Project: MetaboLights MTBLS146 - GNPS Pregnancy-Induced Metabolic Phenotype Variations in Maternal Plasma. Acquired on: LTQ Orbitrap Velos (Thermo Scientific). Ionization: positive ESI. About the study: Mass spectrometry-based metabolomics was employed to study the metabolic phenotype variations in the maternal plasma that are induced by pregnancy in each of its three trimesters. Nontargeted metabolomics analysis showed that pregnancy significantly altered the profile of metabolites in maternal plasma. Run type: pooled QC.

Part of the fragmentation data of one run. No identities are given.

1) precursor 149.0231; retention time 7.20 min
132.969(36) 131.944(80) 131.027(727) 121.009(999) 118.977(66) 117.001(37) 106.055(20) 104.971(43) 93.032(65)

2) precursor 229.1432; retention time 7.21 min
211.760(39) 211.121(999) 201.087(23) 197.037(26) 193.121(130) 185.045(22) 183.031(28) 147.086(407) 141.118(51) 129.074(345) 111.121(60) 88.109(44)

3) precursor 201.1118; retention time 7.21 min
183.079(999) 173.115(22) 169.024(65) 165.119(33) 159.093(27) 157.002(80) 155.007(42) 153.109(23) 147.062(74) 129.059(958) 111.081(280) 101.098(37) 88.124(48)

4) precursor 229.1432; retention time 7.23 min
211.107(999) 193.115(112) 185.109(22) 182.986(32) 147.085(395) 141.116(46) 129.091(336) 111.053(66) 88.101(41)

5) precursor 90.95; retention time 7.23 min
83.979(22) 79.065(21) 74.031(185) 73.048(999) 59.063(343) 55.069(56)

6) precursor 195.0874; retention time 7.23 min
177.111(325) 167.107(53) 166.147(24) 163.062(49) 153.091(58) 152.061(20) 151.050(277) 150.089(50) 149.107(126) 139.061(46) 138.082(999) 137.143(37) 135.099(95) 133.131(168) 89.109(148)

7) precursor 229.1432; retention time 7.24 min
211.127(999) 201.071(21) 193.107(113) 184.942(26) 183.006(28) 147.042(380) 141.159(42) 129.078(295) 111.086(55) 88.089(46) 83.107(41)

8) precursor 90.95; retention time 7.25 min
79.074(43) 73.979(271) 73.057(999) 61.010(135) 59.067(445)

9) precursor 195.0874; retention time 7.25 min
177.093(293) 167.183(44) 163.057(41) 159.183(26) 153.116(47) 151.009(280) 150.097(36) 149.093(149) 139.041(46) 138.089(999) 137.101(35) 135.091(108) 133.072(144) 89.094(146)

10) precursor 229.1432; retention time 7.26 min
211.130(999) 197.124(22) 193.121(123) 184.981(21) 183.063(24) 147.089(381) 141.164(46) 129.097(335) 111.099(65) 101.110(27) 88.110(37) 83.119(42)

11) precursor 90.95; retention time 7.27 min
78.894(41) 74.051(95) 73.086(999) 63.017(64) 62.094(308) 59.067(340)

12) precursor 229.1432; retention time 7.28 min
211.158(999) 201.073(21) 197.060(23) 193.142(126) 185.037(25) 183.064(31) 147.091(383) 141.126(39) 129.094(323) 111.091(53) 101.135(24)

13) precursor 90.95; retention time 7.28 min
78.983(42) 73.920(166) 73.012(999) 61.025(109) 59.931(29) 59.048(348)

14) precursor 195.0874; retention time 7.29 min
177.094(321) 176.091(28) 167.034(54) 163.042(39) 159.111(23) 153.058(45) 152.033(22) 151.013(253) 150.082(38) 149.078(142) 139.026(35) 138.074(999) 137.101(33) 135.083(109) 133.108(163) 107.115(20) 89.054(148)

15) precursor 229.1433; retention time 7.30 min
211.110(999) 197.009(25) 193.105(130) 185.038(22) 183.051(25) 147.048(378) 141.105(39) 129.047(315) 111.084(61) 101.113(22) 88.105(41)

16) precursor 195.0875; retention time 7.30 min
177.097(315) 167.073(54) 166.118(25) 163.116(43) 159.083(27) 153.090(55) 152.103(29) 151.004(280) 150.111(50) 149.085(158) 138.996(44) 138.083(999) 137.091(32) 135.084(101) 133.099(170) 107.088(26) 89.078(144)

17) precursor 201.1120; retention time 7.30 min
183.082(999) 173.043(32) 169.012(60) 165.201(31) 156.984(72) 154.981(31) 147.050(62) 129.050(943) 111.064(292) 101.090(30) 88.111(50)

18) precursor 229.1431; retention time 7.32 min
211.137(999) 201.155(22) 197.123(23) 193.152(128) 187.154(21) 185.070(20) 183.042(25) 147.107(378) 129.087(328) 111.128(56) 101.108(21) 83.118(38)

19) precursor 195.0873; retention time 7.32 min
177.104(309) 167.117(45) 166.163(29) 163.063(50) 153.097(48) 151.007(276) 150.118(43) 149.108(159) 139.056(54) 138.075(999) 137.104(33) 135.115(101) 133.103(167) 89.094(141)

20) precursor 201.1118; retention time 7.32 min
183.096(999) 173.075(39) 169.028(61) 165.089(31) 156.979(80) 154.985(42) 147.075(74) 129.049(973) 111.091(314) 88.123(72)

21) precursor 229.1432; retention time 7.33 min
211.149(999) 197.072(26) 193.146(131) 185.067(30) 183.038(23) 147.087(354) 141.123(42) 129.094(308) 111.095(52) 101.124(24) 83.097(38)

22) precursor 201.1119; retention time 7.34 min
183.066(999) 173.093(37) 169.030(56) 165.099(26) 159.058(22) 156.994(78) 154.983(36) 153.107(22) 147.100(64) 129.077(935) 111.081(275) 101.097(33) 88.115(67)

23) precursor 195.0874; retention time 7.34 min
177.137(313) 176.161(21) 167.118(59) 163.057(43) 153.144(42) 152.152(23) 151.053(260) 150.128(59) 149.114(134) 139.100(44) 138.137(999) 137.124(27) 135.149(87) 133.144(149) 89.104(116)

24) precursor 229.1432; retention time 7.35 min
211.124(999) 201.134(24) 197.106(22) 193.106(131) 187.150(22) 185.111(21) 183.067(23) 147.085(375) 141.106(45) 129.073(333) 111.124(61) 88.122(35) 83.115(40)

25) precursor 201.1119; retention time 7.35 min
183.079(999) 173.092(37) 169.008(69) 165.060(21) 159.149(23) 156.992(73) 155.118(43) 153.080(24) 147.095(58) 145.124(26) 129.080(960) 111.100(291) 101.100(41) 88.121(63)

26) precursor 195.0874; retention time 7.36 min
177.089(349) 176.154(23) 167.106(49) 163.131(45) 153.034(39) 152.074(22) 150.998(280) 150.103(45) 149.089(146) 139.047(52) 138.075(999) 137.091(34) 135.171(84) 133.122(160) 110.126(22) 107.118(24) 89.104(133)

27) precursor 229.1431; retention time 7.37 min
211.114(999) 201.004(26) 196.943(25) 193.119(118) 185.019(21) 183.099(28) 147.055(380) 141.083(33) 129.079(325) 111.094(60) 101.081(23) 88.085(46) 83.109(42)

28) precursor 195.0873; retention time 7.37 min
177.131(316) 176.218(26) 167.106(48) 163.059(42) 159.138(22) 153.071(46) 152.063(22) 151.032(250) 149.114(143) 139.027(37) 138.101(999) 137.142(33) 135.119(88) 133.104(146) 121.086(23) 89.108(119)

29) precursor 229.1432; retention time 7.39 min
211.136(999) 201.100(20) 193.148(107) 183.112(28) 147.089(408) 141.181(45) 129.091(338) 111.087(56) 101.132(23) 88.125(41)

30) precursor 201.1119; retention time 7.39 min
183.088(999) 173.050(32) 169.040(62) 165.076(38) 157.001(80) 154.983(40) 147.042(64) 129.087(953) 111.075(291) 101.058(42) 88.099(57)

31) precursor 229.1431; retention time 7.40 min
211.117(999) 201.012(20) 197.045(24) 193.115(113) 187.067(28) 185.077(30) 182.964(27) 147.062(379) 141.111(45) 129.062(322) 111.088(57) 88.089(44)

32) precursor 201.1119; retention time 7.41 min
183.088(999) 173.042(33) 169.010(56) 165.097(26) 159.060(24) 156.995(73) 155.128(37) 153.069(22) 147.072(68) 129.068(937) 111.098(285) 101.092(36) 88.112(50)

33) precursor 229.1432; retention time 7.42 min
211.145(999) 197.048(30) 193.140(107) 187.211(23) 185.083(27) 183.155(31) 147.094(379) 141.137(38) 129.075(309) 117.125(20) 111.120(62) 88.126(51)

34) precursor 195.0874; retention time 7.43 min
177.105(352) 176.166(24) 167.157(56) 163.124(55) 159.072(21) 153.074(54) 152.072(22) 151.053(271) 150.111(70) 149.128(197) 139.090(49) 138.112(999) 137.141(41) 135.107(113) 133.149(169) 107.097(27) 89.099(149)

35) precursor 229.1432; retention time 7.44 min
211.762(45) 211.136(999) 201.091(24) 197.113(31) 193.138(123) 182.995(28) 147.098(416) 141.094(39) 129.086(329) 111.082(75) 101.126(26)

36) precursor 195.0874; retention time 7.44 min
177.142(331) 167.157(56) 166.197(42) 163.087(58) 153.109(53) 152.122(22) 151.068(302) 150.137(72) 149.141(185) 139.096(38) 138.124(999) 137.173(48) 135.132(114) 133.153(141) 121.099(25) 107.122(29) 89.123(152)

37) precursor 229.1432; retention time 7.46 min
211.147(999) 196.991(22) 193.111(103) 187.182(25) 185.053(26) 147.092(374) 141.122(48) 129.081(340) 111.104(68) 101.136(25)

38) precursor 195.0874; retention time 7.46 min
177.116(349) 176.197(23) 167.100(57) 166.166(41) 163.039(59) 153.129(43) 152.070(28) 151.051(299) 150.139(67) 149.114(208) 139.076(49) 138.084(999) 137.151(51) 135.118(136) 133.114(178) 121.105(24) 107.122(24) 89.115(151)

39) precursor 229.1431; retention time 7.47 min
211.887(36) 211.171(999) 201.173(23) 197.074(29) 193.157(112) 187.136(26) 185.170(20) 183.052(30) 147.098(367) 142.107(25) 141.120(37) 129.084(323) 111.135(72)

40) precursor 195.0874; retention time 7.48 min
177.074(373) 176.113(26) 167.127(59) 166.110(48) 163.094(71) 159.165(25) 153.071(41) 152.023(25) 150.995(294) 150.141(97) 149.077(201) 139.060(61) 138.079(999) 137.119(50) 135.047(155) 133.093(184) 125.169(22) 121.151(23) 110.145(25) 107.089(32) 89.077(149)

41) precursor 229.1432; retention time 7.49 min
211.114(999) 201.065(20) 197.041(26) 193.080(114) 187.088(25) 185.054(25) 182.996(26) 147.047(361) 142.139(24) 141.101(37) 129.065(321) 111.071(61) 88.107(50)

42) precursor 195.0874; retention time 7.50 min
177.094(321) 176.126(20) 167.072(69) 166.145(57) 163.042(63) 159.073(22) 153.064(41) 152.085(30) 151.007(300) 150.104(87) 149.076(196) 139.074(44) 138.088(999) 137.119(50) 136.069(21) 135.092(166) 133.102(168) 107.123(28) 89.087(135) 58.076(22)

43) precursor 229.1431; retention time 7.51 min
211.115(999) 201.041(23) 197.045(34) 193.090(123) 187.129(31) 185.113(33) 183.070(28) 147.079(390) 141.109(42) 129.074(313) 111.078(50)

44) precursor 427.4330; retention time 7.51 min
413.413(103) 396.140(363) 339.779(999) 338.883(50)

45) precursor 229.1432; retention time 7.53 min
211.105(999) 201.020(27) 197.035(36) 193.127(130) 187.108(26) 185.125(24) 183.115(24) 147.068(395) 142.156(21) 141.108(42) 129.067(283) 111.083(56) 88.125(44)

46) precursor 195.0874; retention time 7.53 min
177.099(323) 176.195(20) 167.119(67) 166.131(68) 165.098(21) 163.041(71) 159.156(21) 153.112(47) 152.130(27) 151.019(282) 150.095(101) 149.129(227) 139.065(57) 138.082(999) 137.142(69) 136.110(21) 135.079(178) 133.126(175) 89.113(133) 58.068(32)

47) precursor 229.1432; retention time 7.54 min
211.090(999) 196.996(32) 193.087(113) 187.113(30) 185.056(26) 183.160(20) 147.055(404) 142.104(22) 141.134(37) 129.042(297) 111.059(58) 101.114(31) 88.060(39) 83.112(43)

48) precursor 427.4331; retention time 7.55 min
413.030(22) 396.131(341) 339.780(999) 338.873(50)

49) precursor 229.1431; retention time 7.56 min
211.082(999) 201.081(21) 196.989(31) 193.096(128) 187.106(34) 185.020(30) 183.001(29) 147.034(402) 142.138(28) 141.109(37) 129.048(320) 111.082(70) 88.091(44) 83.096(48)

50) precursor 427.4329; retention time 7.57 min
413.443(111) 395.993(588) 395.393(480) 339.726(999) 338.750(37)

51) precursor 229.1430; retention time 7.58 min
211.135(999) 197.051(43) 193.105(115) 187.191(52) 183.101(27) 147.066(385) 141.059(34) 129.083(316) 111.094(55) 101.101(27) 88.087(48) 71.049(22)

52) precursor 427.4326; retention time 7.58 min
413.435(87) 396.123(342) 395.431(841) 339.706(999)

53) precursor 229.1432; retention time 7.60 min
211.776(34) 211.097(999) 197.004(45) 193.075(128) 187.106(32) 185.030(27) 183.111(29) 147.066(384) 142.115(31) 141.085(47) 129.081(310) 111.086(55) 101.126(26) 88.117(45) 83.074(42)

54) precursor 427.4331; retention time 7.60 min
413.450(103) 395.747(999) 394.660(128) 340.185(267)

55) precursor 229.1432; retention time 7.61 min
211.163(999) 196.988(43) 193.125(107) 187.132(30) 186.131(20) 185.090(25) 183.061(24) 147.081(360) 142.112(29) 141.114(33) 129.081(290) 111.103(56) 101.122(25)

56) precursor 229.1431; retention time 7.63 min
211.106(999) 201.076(27) 197.062(48) 193.095(125) 187.129(31) 185.027(25) 183.092(22) 147.065(419) 142.091(21) 141.063(48) 129.079(337) 111.084(58) 101.112(26) 88.107(49) 83.102(46) 71.074(21)

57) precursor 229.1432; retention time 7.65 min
211.151(999) 201.061(24) 197.087(40) 193.117(126) 187.141(30) 185.116(25) 182.999(28) 147.099(388) 142.119(30) 141.103(36) 129.077(314) 111.117(69) 83.117(42)

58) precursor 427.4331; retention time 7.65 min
413.406(118) 396.117(365) 395.400(999) 340.035(579) 339.418(620)

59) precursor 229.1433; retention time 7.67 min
211.150(999) 201.077(25) 197.020(57) 193.115(112) 187.112(26) 185.084(30) 182.971(24) 147.074(398) 142.120(27) 141.114(41) 129.091(330) 111.111(67) 83.118(37)

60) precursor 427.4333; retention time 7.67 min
413.403(122) 396.116(360) 395.398(999) 357.436(113) 340.021(543) 339.413(637)

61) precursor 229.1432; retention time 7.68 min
211.111(999) 197.035(55) 193.129(125) 187.202(27) 185.104(22) 147.066(385) 142.122(26) 141.109(46) 129.095(323) 111.105(69) 88.126(43) 83.113(36)

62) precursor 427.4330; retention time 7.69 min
413.387(175) 395.999(999) 395.242(981) 340.178(439) 271.216(21)

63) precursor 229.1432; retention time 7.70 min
211.119(999) 201.097(24) 196.997(46) 193.090(131) 187.103(25) 185.019(21) 183.130(22) 147.058(418) 142.186(28) 141.108(44) 129.042(325) 111.097(64) 101.113(30) 88.124(36) 83.105(50)
